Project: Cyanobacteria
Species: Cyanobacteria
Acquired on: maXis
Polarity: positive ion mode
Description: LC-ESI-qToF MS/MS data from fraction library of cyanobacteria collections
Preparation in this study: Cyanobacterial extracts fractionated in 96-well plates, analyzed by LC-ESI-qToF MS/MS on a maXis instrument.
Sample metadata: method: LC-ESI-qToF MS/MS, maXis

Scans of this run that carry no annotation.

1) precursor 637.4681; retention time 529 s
tall (20-100%):
593.4363; 637.4629
medium (5-20%):
183.0282; 224.1494; 459.8147; 499.2666; 537.2224; 548.2416; 551.5630; 591.3940; 593.2155; 594.4356; 635.2456; 635.3976

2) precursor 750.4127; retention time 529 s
tall (20-100%):
709.3751; 710.3854; 711.3773
medium (5-20%):
254.0859; 313.2704; 345.1694; 447.2943; 503.3959; 545.4337; 579.2794; 632.8889; 659.4891; 712.3804; 713.3776

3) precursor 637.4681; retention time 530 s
tall (20-100%):
593.4384; 637.4636
medium (5-20%):
594.4385
short (0-5%):
158.9659; 339.1216; 421.2026; 497.1840; 569.3049; 580.2750; 594.5551; 595.4431; 614.3915; 617.7655; 635.4594

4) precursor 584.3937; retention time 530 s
tall (20-100%):
581.2704; 584.3924
medium (5-20%):
288.0817; 315.1478; 459.2865; 476.2222; 477.2217; 535.2567; 549.2520; 550.2573; 551.2603; 566.3925; 582.2780; 582.5348

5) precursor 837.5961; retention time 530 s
tall (20-100%):
837.5881
medium (5-20%):
164.9929; 196.0668; 249.1394; 254.1561; 353.2031; 371.2548; 429.9931; 503.3850; 579.2379; 637.4570; 681.1313; 833.6327; 834.6156

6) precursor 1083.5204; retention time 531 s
tall (20-100%):
535.2684; 536.2739
medium (5-20%):
533.2516; 534.2547; 537.2725

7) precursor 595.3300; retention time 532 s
tall (20-100%):
595.3262
medium (5-20%):
421.2374; 422.2401; 465.2307; 479.2392; 493.2589; 522.2917; 524.3007; 566.2838; 567.2999; 593.2699
short (0-5%):
435.2575; 575.2916; 593.4096

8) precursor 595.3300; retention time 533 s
tall (20-100%):
595.3251
medium (5-20%):
421.2392; 422.2424; 493.2570; 494.2665; 522.2947; 567.2935
short (0-5%):
465.2286; 476.2589; 479.2371; 480.2500; 521.2841; 535.3062; 593.2823

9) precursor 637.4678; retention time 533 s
tall (20-100%):
565.2470; 637.4609
medium (5-20%):
121.0611; 252.1830; 279.2009; 353.3058; 465.2239; 536.2299; 554.2730; 564.2653; 568.2245; 593.4312; 627.4285; 634.4259

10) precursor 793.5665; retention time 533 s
tall (20-100%):
793.5644
medium (5-20%):
199.0176; 230.1486; 277.1064; 289.1584; 332.1461; 337.2728; 468.3771; 514.3649; 520.6865; 615.5012; 709.4522; 774.5526; 790.5740

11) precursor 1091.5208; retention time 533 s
tall (20-100%):
535.2647; 557.2491; 558.2562
medium (5-20%):
536.2635; 557.3370; 559.2537; 560.2645
short (0-5%):
537.2734; 540.2246; 717.5808

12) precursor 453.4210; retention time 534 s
tall (20-100%):
453.4211
medium (5-20%):
105.0659; 163.0123; 235.2185; 260.1077; 279.2707; 324.3217; 341.1215; 383.3409; 384.3573; 394.0268; 419.2437; 450.4054; 451.1204

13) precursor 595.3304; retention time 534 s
tall (20-100%):
595.3271
medium (5-20%):
421.2361; 522.2958; 535.2726; 592.5124; 593.2735
short (0-5%):
219.1217; 435.2514; 479.2459; 493.2556; 535.3085; 536.2834; 567.2909; 593.4559

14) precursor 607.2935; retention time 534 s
tall (20-100%):
533.2513; 550.2543; 551.2595; 607.2880
medium (5-20%):
327.2223; 460.2223; 463.2081; 534.2599; 535.2708; 536.2674; 537.2755
short (0-5%):
462.2325; 477.2322; 604.4835

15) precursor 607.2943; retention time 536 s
tall (20-100%):
607.2895
medium (5-20%):
533.2521; 535.2708; 536.2707; 550.2565; 551.2572
short (0-5%):
327.2258; 435.2120; 460.2226; 477.2249; 478.2403; 519.2333; 534.2564; 604.4911

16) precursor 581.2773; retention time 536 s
tall (20-100%):
549.2419; 581.2762
medium (5-20%):
436.2165; 476.2192; 477.2159; 493.2207; 521.2485; 522.2543; 537.2851; 550.2484; 551.2563; 553.2817; 554.2875; 579.2277

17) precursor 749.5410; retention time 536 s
tall (20-100%):
709.3802; 710.3835; 749.5367
medium (5-20%):
314.2800; 589.4826; 711.3730; 712.3807; 746.4140
short (0-5%):
184.9070; 313.2751; 352.2231; 537.2974; 575.4440; 746.5737

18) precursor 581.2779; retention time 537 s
tall (20-100%):
581.2749
medium (5-20%):
476.2181; 521.2512; 549.2446; 550.2527
short (0-5%):
421.2368; 449.2316; 477.2593; 551.2565; 553.2799; 578.4839; 579.2305; 579.2855; 579.3707

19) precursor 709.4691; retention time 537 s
tall (20-100%):
709.4628
medium (5-20%):
203.1264; 263.2400; 321.1785; 549.3495; 619.0806; 639.4062; 643.5832; 705.5010; 706.5234; 707.4368; 707.5061
short (0-5%):
156.0742; 653.2527

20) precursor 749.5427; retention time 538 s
tall (20-100%):
709.3776; 710.3829; 711.3768; 749.5360
medium (5-20%):
105.0719; 147.1091; 167.1109; 313.2662; 325.1247; 453.1767; 618.3134; 653.3224; 693.3624; 712.3873

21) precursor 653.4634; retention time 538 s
tall (20-100%):
653.4570
medium (5-20%):
96.9249; 153.0506; 357.2046; 419.2881; 420.2219; 430.9171; 485.2424; 490.0902; 583.3408; 605.1605; 609.4302; 610.4358; 651.2263

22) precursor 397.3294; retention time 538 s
tall (20-100%):
397.3250
medium (5-20%):
120.0667; 226.9260; 240.8836; 241.0906; 243.0818; 247.0917; 266.1055; 285.2288; 361.3278; 364.2087; 385.7620; 395.2006; 395.3391

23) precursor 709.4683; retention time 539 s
tall (20-100%):
709.4634
medium (5-20%):
705.5107; 707.5208
short (0-5%):
202.1208; 226.9498; 356.9077; 373.3201; 374.3360; 561.2386; 665.8729; 668.4032; 705.3738; 705.5882; 706.5151

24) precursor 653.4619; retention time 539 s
tall (20-100%):
653.4603
medium (5-20%):
226.9921; 296.1651; 315.3699; 397.3243; 518.1552; 609.4399; 630.3630; 650.3162; 650.9559; 651.1844; 651.2462; 651.2936; 651.4697

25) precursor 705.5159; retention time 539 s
tall (20-100%):
226.9499; 362.9240; 703.5507; 705.5111
medium (5-20%):
131.0679; 158.9634; 271.1028; 317.2140; 498.8887; 667.4164; 670.3690; 701.4162; 703.4314; 703.6326

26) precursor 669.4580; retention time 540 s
tall (20-100%):
669.4550
medium (5-20%):
667.3999
short (0-5%):
129.1543; 275.1024; 333.2134; 355.2255; 369.1877; 395.8978; 434.9387; 467.1075; 498.4111; 584.3812; 666.5436; 667.4783

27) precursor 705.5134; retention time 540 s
tall (20-100%):
705.5092
medium (5-20%):
152.0504; 158.9595; 213.1469; 226.9521; 282.2521; 339.1029; 357.1637; 430.9150; 456.8708; 493.2904; 662.9441; 667.4099; 689.2108

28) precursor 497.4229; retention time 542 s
tall (20-100%):
494.5646; 495.5690; 497.4180
medium (5-20%):
149.1345; 158.9669; 226.9490; 394.3230; 405.2073; 439.3775; 457.1939; 494.4356; 495.2439; 495.3029; 495.3449

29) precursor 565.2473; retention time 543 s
tall (20-100%):
565.2448
medium (5-20%):
503.2397; 537.2537; 563.3224
short (0-5%):
362.9259; 420.2315; 452.2163; 492.2129; 493.2538; 504.2463; 521.2513; 538.2505; 562.3115; 562.4922

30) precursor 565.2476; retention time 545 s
tall (20-100%):
565.2453
medium (5-20%):
503.2430; 562.3154; 563.3278
short (0-5%):
420.2269; 430.9168; 452.2169; 477.2578; 488.2141; 493.2562; 504.2499; 521.2548; 537.2477; 563.5083

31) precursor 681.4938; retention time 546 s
tall (20-100%):
637.4699; 681.4872
medium (5-20%):
535.2755; 545.3978; 549.4534; 567.4439; 584.3310; 600.3187; 613.3348; 619.4464; 622.3998; 663.4839; 664.4927; 678.4984

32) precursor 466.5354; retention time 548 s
tall (20-100%):
466.5344
medium (5-20%):
242.2844; 409.2189; 463.2955; 463.7745; 464.4141
short (0-5%):
155.0692; 287.1485; 320.2133; 356.2956; 359.8961; 463.8187; 464.3067; 464.3461

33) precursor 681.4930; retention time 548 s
tall (20-100%):
507.4354; 600.3398; 637.4599; 660.3554; 663.4792; 664.4952; 681.4906
medium (5-20%):
508.4552; 509.4545; 585.3358; 601.3514; 619.4557; 666.4960; 678.4684

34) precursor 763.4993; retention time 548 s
tall (20-100%):
469.2778; 535.2815; 763.4926
medium (5-20%):
133.0832; 230.1609; 236.1549; 247.1485; 257.1122; 334.2571; 470.2807; 532.3504; 536.2834; 748.5682; 759.4582

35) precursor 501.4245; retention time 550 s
tall (20-100%):
501.4203
medium (5-20%):
139.1127; 158.9612; 190.1263; 226.9487; 239.1113; 349.2047; 362.8282; 362.9099; 363.1429; 398.3445; 469.2827; 491.8199; 498.3417

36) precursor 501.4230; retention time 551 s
tall (20-100%):
501.4191
medium (5-20%):
226.9522; 397.3613
short (0-5%):
105.0712; 109.0694; 165.0136; 357.1908; 360.2554; 362.9297; 388.8498; 441.2173; 499.3597; 499.3942; 499.4660

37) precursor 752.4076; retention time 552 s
tall (20-100%):
709.3791; 710.3826; 711.3815; 712.3831
medium (5-20%):
135.0862; 222.0900; 313.2680; 351.1607; 486.8634; 693.3459; 695.0823; 713.3971; 732.5457; 750.5705

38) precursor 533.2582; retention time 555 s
tall (20-100%):
533.2537
medium (5-20%):
432.1879; 432.2417; 435.2519; 436.2496; 446.2078; 446.2391; 461.2713; 462.2441; 504.2168; 505.2632; 506.2612; 507.2660; 531.3265

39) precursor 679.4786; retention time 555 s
tall (20-100%):
635.4520; 661.4702; 679.4766
medium (5-20%):
507.4288; 519.4047; 520.4219; 532.4155; 544.3900; 563.4348; 565.4446; 566.4510; 603.9440; 617.4417; 662.4615

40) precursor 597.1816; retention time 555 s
tall (20-100%):
494.1546; 495.1555; 496.1494; 595.1752; 595.3795; 597.1789
medium (5-20%):
481.1459; 497.1564; 523.1561; 567.1561; 568.1865; 570.1859; 594.2776; 595.4809

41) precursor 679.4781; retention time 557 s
tall (20-100%):
679.4756
medium (5-20%):
661.4630; 662.4689
short (0-5%):
251.2486; 505.4188; 507.4282; 522.7555; 613.3458; 617.4361; 618.4451; 635.4525; 636.4444; 637.4619; 663.4825

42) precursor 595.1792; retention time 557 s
tall (20-100%):
494.1552; 495.1549; 496.1502; 595.1775
medium (5-20%):
148.0281; 453.3843; 493.1101; 522.1476; 524.1459; 560.2343; 567.1328; 568.1839; 592.2683; 593.2795

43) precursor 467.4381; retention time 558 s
tall (20-100%):
467.4368
short (0-5%):
189.0387; 226.9508; 279.1827; 283.1697; 293.2970; 363.3700; 397.3586; 398.3592; 464.3964; 464.4284; 464.7907; 465.3158; 465.4067

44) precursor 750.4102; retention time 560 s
tall (20-100%):
709.3793; 710.3825; 711.3782
medium (5-20%):
490.0255; 683.4399; 693.3478; 696.3503; 697.3553; 712.3860; 741.8608; 748.5363; 750.4055
short (0-5%):
655.3091; 681.4930

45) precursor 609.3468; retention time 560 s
tall (20-100%):
609.3442
medium (5-20%):
178.1227; 191.0717; 226.9506; 294.9375; 336.9239; 421.2437; 431.1751; 523.3055; 565.2708; 573.8376; 602.9219; 606.5192; 607.4781

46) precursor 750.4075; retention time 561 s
tall (20-100%):
709.3818; 710.3838; 711.3803; 712.3810
medium (5-20%):
142.9392; 172.1112; 313.2816; 466.5276; 509.3014; 693.3488; 713.3779; 746.5378; 748.5561
short (0-5%):
430.9584

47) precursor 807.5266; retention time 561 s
tall (20-100%):
497.3067; 805.5115; 807.5223
medium (5-20%):
179.1399; 226.9516; 242.9211; 334.2137; 489.6553; 534.6769; 547.3236; 745.9861; 764.3351; 804.4937; 804.6015

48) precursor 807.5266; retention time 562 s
tall (20-100%):
807.5220
medium (5-20%):
121.0658; 177.1637; 226.9500; 243.0919; 311.2912; 462.9968; 476.1375; 497.3098; 551.2729; 561.4555; 605.8776; 804.4672; 805.4925

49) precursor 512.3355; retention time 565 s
tall (20-100%):
509.5871; 512.3344
medium (5-20%):
107.0727; 294.9373; 351.0967; 427.2284; 436.2892; 447.0384; 450.9689; 471.2465; 495.2688; 503.8228; 510.3745; 510.5854

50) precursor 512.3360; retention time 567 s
tall (20-100%):
512.3333
medium (5-20%):
509.5837
short (0-5%):
226.9437; 243.9301; 296.7276; 306.8925; 314.9323; 347.0917; 450.3730; 481.8604; 508.5853; 509.5076; 510.3676; 510.5875

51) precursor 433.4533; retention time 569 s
tall (20-100%):
433.4499
medium (5-20%):
158.9632; 184.8965; 215.1099; 226.9484; 252.8695; 293.2935; 349.7107; 362.1423; 363.3722; 364.3737; 367.7198; 430.3553; 430.4238

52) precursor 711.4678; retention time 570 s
tall (20-100%):
694.4623; 711.4635
medium (5-20%):
158.9648; 203.0704; 382.3116; 464.3040; 520.4091; 537.4128; 595.4183; 662.3359; 693.4534; 695.4583; 695.5021; 708.4882

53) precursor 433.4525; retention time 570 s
tall (20-100%):
433.4514
medium (5-20%):
226.9523; 293.2963; 363.3680; 430.3798
short (0-5%):
304.9784; 312.3069; 317.8746; 359.2400; 364.3764; 376.3113; 415.2567; 416.2631; 431.3636

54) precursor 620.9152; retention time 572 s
tall (20-100%):
620.9120
medium (5-20%):
97.1044; 171.0972; 226.9448; 254.1057; 380.3062; 424.8094; 573.4280; 610.4324; 617.4628; 617.5193; 617.9366; 618.4324; 618.9388

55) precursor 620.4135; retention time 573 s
tall (20-100%):
620.4117
medium (5-20%):
617.9286; 618.4389
short (0-5%):
362.9281; 377.2270; 424.3092; 578.2997; 609.4220; 609.7493; 609.9175; 617.3019; 617.4056; 617.4664; 618.4929

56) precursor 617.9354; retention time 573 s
tall (20-100%):
291.1866; 350.3426; 370.1595; 535.2714; 549.7435; 554.3543; 567.0455; 601.2670; 609.9197; 614.3384; 615.4089; 615.4420; 615.5271; 617.9348

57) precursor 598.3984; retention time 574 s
tall (20-100%):
595.9280; 598.3968
medium (5-20%):
587.4043; 595.3867; 595.8554; 596.4062; 596.4745
short (0-5%):
188.1028; 216.9269; 291.0338; 365.2173; 430.2539; 563.3123; 576.7358

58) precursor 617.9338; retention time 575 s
tall (20-100%):
138.0890; 257.1862; 308.0937; 313.2715; 387.2229; 537.2486; 541.1353; 582.8843; 583.4178; 603.9003; 608.9092; 609.4299; 615.3611; 615.5334

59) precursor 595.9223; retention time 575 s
tall (20-100%):
144.0814; 188.1013; 260.2498; 278.1917; 317.2434; 333.1743; 342.1452; 461.2685; 466.4508; 483.2603; 562.6087; 592.4843; 593.4633; 595.9193

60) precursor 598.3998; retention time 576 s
tall (20-100%):
598.3971
medium (5-20%):
226.9491; 587.4113; 595.3830; 595.9197; 596.4197
short (0-5%):
342.1815; 463.8808; 498.8897; 535.2845; 587.9024; 588.4134; 588.8860; 595.9828

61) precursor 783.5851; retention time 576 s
tall (20-100%):
237.1519; 265.2711; 313.2718; 456.3667; 469.2754; 474.3755; 528.2900; 541.3058; 603.5412; 750.5439; 751.5605; 780.5723; 781.4954; 783.5806

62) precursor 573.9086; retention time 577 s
tall (20-100%):
200.1343; 254.1469; 284.1317; 320.1781; 411.3076; 415.2646; 424.3254; 508.2915; 565.3942; 565.8950; 569.5645; 571.4612; 572.3732; 573.9095

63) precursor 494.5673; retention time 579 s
tall (20-100%):
494.5674
medium (5-20%):
157.0758; 158.9597; 226.9476; 270.3305; 347.2365; 374.2867; 432.7794; 447.7752; 458.4937; 463.2234; 463.7975; 492.5507; 492.7518

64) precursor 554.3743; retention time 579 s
tall (20-100%):
552.3997; 554.3698
medium (5-20%):
288.1512; 289.1757; 391.4164; 428.4388; 551.2336; 551.3528; 551.8260; 552.3356; 552.5237
short (0-5%):
86.0469; 539.4160; 543.4203

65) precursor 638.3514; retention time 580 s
tall (20-100%):
638.3472
medium (5-20%):
226.9500; 462.2407; 515.2320; 517.2524; 549.2897; 559.2697; 560.2724; 587.2668; 610.3498; 611.3596; 619.2864
short (0-5%):
158.9656; 475.2433

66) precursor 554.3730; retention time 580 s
tall (20-100%):
554.3709
medium (5-20%):
543.8817; 551.3550; 551.8870; 552.3658; 552.3931; 552.5099
short (0-5%):
91.0524; 254.1443; 276.1532; 380.2900; 417.2938; 532.7866; 543.3948

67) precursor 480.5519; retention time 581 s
tall (20-100%):
480.5514
medium (5-20%):
178.0439; 188.1419; 217.1023; 256.2990; 265.8009; 288.1374; 288.9285; 342.1886; 375.1686; 412.3692; 442.1282; 478.4187; 478.7633

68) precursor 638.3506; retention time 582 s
tall (20-100%):
635.1457; 638.3466
medium (5-20%):
226.9514; 381.2186; 517.2569; 518.2518; 527.2330; 543.0159; 559.2719; 567.3245; 610.3451; 611.3636; 635.5474; 635.6071

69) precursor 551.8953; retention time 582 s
tall (20-100%):
232.1339; 353.2182; 377.2150; 402.3276; 417.2893; 420.8842; 482.2643; 534.4653; 543.2989; 543.3824; 543.8845; 544.3696; 549.3073; 551.8921

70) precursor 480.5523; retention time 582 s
tall (20-100%):
480.5497
medium (5-20%):
128.8674; 152.1316; 197.9665; 226.9506; 279.0617; 417.3272; 450.3353; 464.4150; 477.3872; 478.2849; 478.3762; 478.4354
short (0-5%):
105.0681

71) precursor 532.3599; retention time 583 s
tall (20-100%):
532.3583
medium (5-20%):
521.3701; 521.8676; 529.8763; 530.3246; 530.3759
short (0-5%):
144.0742; 221.1412; 226.9586; 395.2221; 465.2206; 529.3096; 529.4531; 530.4832

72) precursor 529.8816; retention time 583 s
tall (20-100%):
144.0788; 188.0985; 232.0219; 254.1342; 342.2002; 395.2309; 465.2288; 516.9839; 521.3721; 521.8632; 522.3702; 527.2886; 527.3896; 529.8797

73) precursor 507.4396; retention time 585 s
tall (20-100%):
507.4412
medium (5-20%):
72.9343; 140.0796; 141.9799; 188.1071; 293.1261; 354.2373; 373.2143; 373.7220; 421.2079; 437.2269; 499.8538; 504.8254; 505.3419

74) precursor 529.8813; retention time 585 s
tall (20-100%):
134.0981; 183.2109; 197.2396; 276.1542; 314.2484; 329.2454; 358.2793; 388.3882; 395.2293; 395.7260; 521.3685; 521.8717; 527.3851; 529.8760

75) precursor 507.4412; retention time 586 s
tall (20-100%):
98.0571; 105.0763; 171.0711; 177.1177; 188.1039; 210.1188; 232.1330; 243.1632; 254.1400; 276.1523; 373.2117; 481.2574; 504.4520; 507.4385

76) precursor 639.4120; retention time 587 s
tall (20-100%):
639.4094
medium (5-20%):
163.1474; 292.2163; 301.1773; 388.7319; 502.3233; 519.2344; 539.2291; 601.7693; 635.5380; 636.5410; 637.2758; 637.5179; 637.8924

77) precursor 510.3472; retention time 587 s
tall (20-100%):
508.5789; 510.3432
medium (5-20%):
499.3512; 499.8521; 507.3206
short (0-5%):
166.0867; 210.1124; 232.1288; 373.2130; 373.7124; 500.3562; 507.8623; 508.3666; 508.4817

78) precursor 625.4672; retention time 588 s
tall (20-100%):
625.4615
medium (5-20%):
362.9267; 495.7055; 623.2429; 623.3763
short (0-5%):
119.0806; 152.1162; 159.1222; 227.1277; 249.2359; 411.7740; 420.8834; 526.5054; 623.4503

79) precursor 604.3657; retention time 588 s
tall (20-100%):
604.3607
medium (5-20%):
447.2151; 461.2269; 462.2390; 576.3632; 585.4664
short (0-5%):
381.3219; 433.1953; 433.2309; 435.2494; 475.2408; 517.2642; 561.3460; 577.3779

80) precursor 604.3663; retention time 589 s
tall (20-100%):
604.3634
medium (5-20%):
158.9625; 447.2150; 462.2329; 474.2423; 475.2505; 511.4367; 517.2617; 518.2603; 576.3674; 577.3709; 585.4769; 586.3476
short (0-5%):
586.4509

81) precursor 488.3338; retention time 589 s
tall (20-100%):
488.3294
medium (5-20%):
351.1995; 351.7013; 477.3383; 485.2812; 485.7890; 486.3586
short (0-5%):
254.1362; 309.6769; 352.1968; 352.6938; 486.2721; 486.3199; 486.4946

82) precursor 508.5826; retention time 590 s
tall (20-100%):
508.5778
medium (5-20%):
133.0852; 166.0911; 196.1053; 202.1660; 237.0410; 237.1513; 242.2818; 270.3232; 307.1674; 373.2116; 421.2138; 475.4455; 499.8624

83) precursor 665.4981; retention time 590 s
tall (20-100%):
665.4931
medium (5-20%):
121.9912; 387.0882; 503.2343; 521.2903; 541.2488; 566.2881; 575.2642; 594.2742; 621.4708; 661.4630; 662.4338; 663.4495; 663.5472

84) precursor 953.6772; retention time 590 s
tall (20-100%):
953.6727
medium (5-20%):
198.1059; 209.0374; 262.9494; 285.2254; 463.1151; 474.9423; 608.8675; 663.3839; 681.4155; 871.4240; 871.5944; 949.7169; 950.7412

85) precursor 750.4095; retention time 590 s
tall (20-100%):
709.3780; 710.3827; 711.3811
medium (5-20%):
712.3806; 732.5718
short (0-5%):
693.3506; 696.3583; 746.8542

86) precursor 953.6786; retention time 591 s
tall (20-100%):
953.6766
medium (5-20%):
184.1397; 202.9626; 216.9267; 226.9493; 234.1153; 362.9272; 413.2756; 434.8896; 481.5420; 779.7697; 881.8451; 949.7219; 951.5372

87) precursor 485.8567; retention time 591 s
tall (20-100%):
210.1130; 224.0576; 232.1299; 351.2026; 353.2820; 477.3424; 477.8390; 478.8511; 483.2835; 483.3272; 483.3662; 483.4664; 483.5314; 485.8513

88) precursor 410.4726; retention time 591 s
tall (20-100%):
394.4036; 410.4683
medium (5-20%):
107.0460; 109.1047; 142.9964; 163.1448; 186.2306; 252.2530; 336.3311; 374.3139; 392.3858; 395.4048; 402.7550; 407.1871

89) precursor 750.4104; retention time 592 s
tall (20-100%):
709.3801; 710.3837; 711.3813
medium (5-20%):
712.3824
short (0-5%):
694.3577

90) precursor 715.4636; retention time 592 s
tall (20-100%):
616.3607; 713.4553; 715.4589
medium (5-20%):
225.1463; 373.2902; 449.2210; 474.2420; 504.3011; 537.3033; 547.4587; 617.3437; 618.3411; 712.4492; 712.5900

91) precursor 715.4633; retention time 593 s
tall (20-100%):
713.4612; 715.4604
medium (5-20%):
158.9645; 428.2693; 449.2070; 449.2323; 461.2801; 489.2848; 617.3483; 618.3502; 633.5293; 712.4314
short (0-5%):
320.8615; 626.4171
